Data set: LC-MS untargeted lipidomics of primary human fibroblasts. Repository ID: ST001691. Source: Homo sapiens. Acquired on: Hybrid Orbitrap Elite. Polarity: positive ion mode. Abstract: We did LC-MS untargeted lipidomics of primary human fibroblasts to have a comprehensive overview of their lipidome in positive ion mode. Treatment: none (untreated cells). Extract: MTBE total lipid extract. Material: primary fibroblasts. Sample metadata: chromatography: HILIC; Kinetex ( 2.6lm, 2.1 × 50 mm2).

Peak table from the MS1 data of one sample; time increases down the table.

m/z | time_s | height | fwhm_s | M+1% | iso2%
502.410 | 162 | 5.7e3 | 11 | - | -
516.353 | 162 | 5.2e3 | 10 | - | -
325.237 | 162 | 5.1e3 | 6 | - | -
429.405 | 162 | 5.0e3 | 4 | - | -
431.320 | 162 | 4.8e3 | 5 | - | -
546.400 | 162 | 4.7e3 | 5 | - | -
656.437 | 162 | 4.6e3 | 16 | - | -
402.321 | 162 | 1.8e4 | 74 | 28 | -
848.771 | 162 | 7.5e3 | 16 | - | -
400.097 | 162 | 7.5e3 | 36 | - | -
515.377 | 162 | 6.7e3 | 16 | - | -
582.594 | 162 | 6.3e3 | 4 | - | -
820.740 | 162 | 6.2e3 | 9 | - | -
253.216 | 162 | 6.1e3 | 14 | - | -
332.139 | 162 | 6.0e3 | 22 | - | -
513.419 | 162 | 5.3e3 | 8 | - | -
450.321 | 162 | 5.2e3 | 7 | - | -
557.445 | 162 | 4.8e3 | 9 | - | -
266.248 | 162 | 4.8e3 | 6 | - | -
528.389 | 163 | 1.7e4 | 24 | - | -
327.253 | 163 | 8.4e3 | 27 | - | -
446.311 | 163 | 6.4e3 | 10 | - | -
394.353 | 163 | 6.2e3 | 36 | - | -
722.511 | 164 | 1.8e4 | 11 | - | -
408.245 | 164 | 1.4e4 | 5 | - | -
540.446 | 164 | 8.3e3 | 13 | - | -
368.264 | 164 | 7.8e3 | 16 | - | -
386.290 | 164 | 6.5e3 | 7 | - | -
389.269 | 164 | 5.8e3 | 14 | - | -
805.565 | 164 | 5.7e3 | 5 | - | -
284.295 | 164 | 5.7e3 | 21 | - | -
268.212 | 164 | 5.4e3 | 6 | - | -
834.756 | 164 | 4.9e3 | 6 | - | -
363.172 | 164 | 4.5e3 | 10 | - | -
339.345 | 164 | 4.4e3 | 6 | - | -
418.316 | 164 | 4.0e3 | 7 | - | -
558.363 | 164 | 3.8e3 | 7 | - | -
737.554 | 165 | 1.0e4 | 11 | - | -
852.802 | 165 | 8.7e3 | 23 | - | -
354.311 | 165 | 6.4e3 | 5 | - | -
